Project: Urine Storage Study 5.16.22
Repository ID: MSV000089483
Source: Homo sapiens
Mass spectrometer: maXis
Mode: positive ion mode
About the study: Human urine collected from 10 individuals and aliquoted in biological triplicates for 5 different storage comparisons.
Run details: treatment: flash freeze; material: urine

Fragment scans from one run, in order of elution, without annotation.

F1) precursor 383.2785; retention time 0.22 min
{(142.949 9); (164.930 100); (180.902 25); (186.911 9); (196.876 13); (200.037 6); (202.884 22); (204.920 4); (220.894 17); (222.918 6); (250.913 6); (266.879 11); (284.884 9); (285.095 9); (288.862 8); (320.805 5)}

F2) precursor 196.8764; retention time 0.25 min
{(80.946 4); (96.044 16); (124.075 100); (136.046 16)}

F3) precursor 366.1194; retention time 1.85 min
{(108.046 5); (117.032 4); (130.063 12); (145.027 23); (176.068 9); (177.054 25); (190.087 100); (191.089 9); (192.064 8); (192.092 5); (193.049 8)}

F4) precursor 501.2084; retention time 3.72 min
{(121.065 5); (137.057 5); (141.019 5); (151.075 100); (152.078 11); (165.093 5); (175.074 7); (197.079 4); (247.132 33); (248.131 4); (257.137 14); (257.191 5); (258.197 4); (265.143 13); (267.120 7); (271.205 5); (289.182 6); (305.174 4); (323.184 6); (325.144 5); (325.193 5); (326.143 5); (327.125 6); (327.176 5); (328.158 4)}

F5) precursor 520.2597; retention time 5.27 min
{(217.028 6); (325.215 17); (326.215 4); (343.224 100); (344.228 26); (345.234 5)}

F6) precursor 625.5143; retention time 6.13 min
{(324.250 92); (325.253 15); (477.989 6); (540.007 15); (622.029 100); (623.032 31)}

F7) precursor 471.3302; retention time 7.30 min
{(271.150 15); (471.330 100)}

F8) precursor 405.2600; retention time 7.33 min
{(404.314 26); (405.263 100); (405.322 5)}

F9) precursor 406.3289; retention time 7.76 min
{(405.263 47); (406.266 15); (406.329 100)}

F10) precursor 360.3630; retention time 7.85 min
{(91.054 47); (92.056 6); (268.301 79); (269.301 11); (270.302 5); (360.362 100)}

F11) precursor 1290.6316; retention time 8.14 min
{(581.243 15); (582.244 5); (637.306 100); (638.308 35); (639.312 7); (659.287 39); (660.291 10)}

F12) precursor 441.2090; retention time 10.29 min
{(89.058 49); (121.064 100); (123.042 75); (133.084 43); (137.093 48); (165.089 94); (177.113 30); (181.082 68); (193.082 49); (195.099 27); (209.114 33); (223.097 36); (235.129 28); (237.106 40); (239.147 62); (253.103 26); (255.119 55); (277.214 39); (295.147 32); (315.177 41)}

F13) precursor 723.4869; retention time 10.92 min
{(439.202 9); (495.264 46); (496.270 13); (551.327 52); (552.331 20); (607.391 40); (608.393 16); (663.454 30); (664.455 14); (685.435 100); (686.438 31)}

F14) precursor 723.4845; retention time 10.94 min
{(439.203 8); (495.263 43); (496.268 15); (551.327 39); (552.331 19); (553.339 4); (607.389 34); (608.395 17); (663.452 27); (664.453 16); (685.435 100); (686.435 28)}

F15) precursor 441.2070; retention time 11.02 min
{(86.094 27); (89.060 63); (121.063 46); (123.043 35); (133.085 100); (165.089 35); (177.114 35); (181.083 37); (227.122 27); (233.187 44); (235.124 28); (255.120 28); (277.222 29); (315.175 49); (439.228 39); (441.209 43)}

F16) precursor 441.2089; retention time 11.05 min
{(89.060 33); (121.064 48); (123.040 32); (133.085 100); (137.057 27); (179.066 24); (181.082 24); (193.087 35); (209.078 21); (223.096 27); (233.188 21); (237.108 29); (239.151 23); (251.123 20); (277.220 22); (295.144 25); (311.143 23); (315.172 19)}

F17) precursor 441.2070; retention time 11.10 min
{(123.042 22); (133.084 100); (137.057 25); (193.084 32); (197.077 25); (209.079 36); (237.112 28); (277.209 21); (291.152 21); (439.193 36)}

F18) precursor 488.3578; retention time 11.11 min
{(86.095 27); (121.063 45); (123.040 27); (209.075 32); (488.360 100)}

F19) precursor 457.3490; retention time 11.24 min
{(121.064 7); (123.040 13); (137.058 6); (195.101 7); (197.077 11); (209.078 11); (211.092 6); (237.106 6); (255.123 10); (457.350 100)}

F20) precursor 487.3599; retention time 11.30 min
{(89.058 7); (121.061 6); (123.041 5); (165.089 5); (237.113 5); (251.134 4); (277.212 5); (359.205 6); (487.359 100)}

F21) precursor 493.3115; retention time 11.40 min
{(133.084 11); (491.298 6); (493.311 100)}

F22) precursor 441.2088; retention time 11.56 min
{(121.064 100); (123.041 46); (195.098 38); (197.079 26); (209.079 34); (209.117 30); (233.191 34); (237.151 27); (277.213 28); (311.176 27); (315.179 40); (439.222 32)}

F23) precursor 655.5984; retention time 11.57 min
{(86.096 6); (133.086 5); (137.058 8); (195.105 5); (197.079 6); (223.085 5); (655.598 100)}

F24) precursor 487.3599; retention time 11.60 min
{(86.092 4); (89.058 8); (123.080 5); (133.087 6); (165.089 5); (195.098 4); (359.206 4); (431.212 5); (487.358 100)}

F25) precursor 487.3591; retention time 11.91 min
{(89.060 4); (114.064 6); (121.063 5); (137.055 7); (235.133 4); (487.360 100)}

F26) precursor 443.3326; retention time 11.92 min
{(89.058 5); (121.063 20); (133.085 10); (165.090 6); (181.084 5); (197.077 4); (237.108 8); (277.216 6); (295.155 6); (315.178 9); (441.206 4); (443.334 100)}

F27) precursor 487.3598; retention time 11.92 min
{(121.062 5); (123.039 4); (233.191 5); (267.121 4); (359.204 5); (487.362 100)}

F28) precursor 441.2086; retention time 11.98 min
{(121.064 43); (123.042 100); (123.081 52); (133.085 54); (137.056 28); (163.114 27); (165.090 39); (181.082 27); (193.085 45); (197.078 33); (209.115 29); (233.199 27); (237.108 34); (253.103 51); (315.184 27); (439.200 33); (439.337 27)}

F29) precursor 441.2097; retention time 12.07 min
{(89.059 37); (121.064 26); (123.041 100); (133.084 22); (137.058 19); (165.092 19); (181.083 51); (183.063 26); (197.080 27); (209.079 38); (233.190 25); (235.134 34); (237.109 55); (237.145 22); (238.111 18); (251.089 20); (253.103 18); (255.115 21); (267.123 20); (295.148 23); (315.181 22); (351.183 21); (381.184 18); (439.186 17); (439.230 45)}
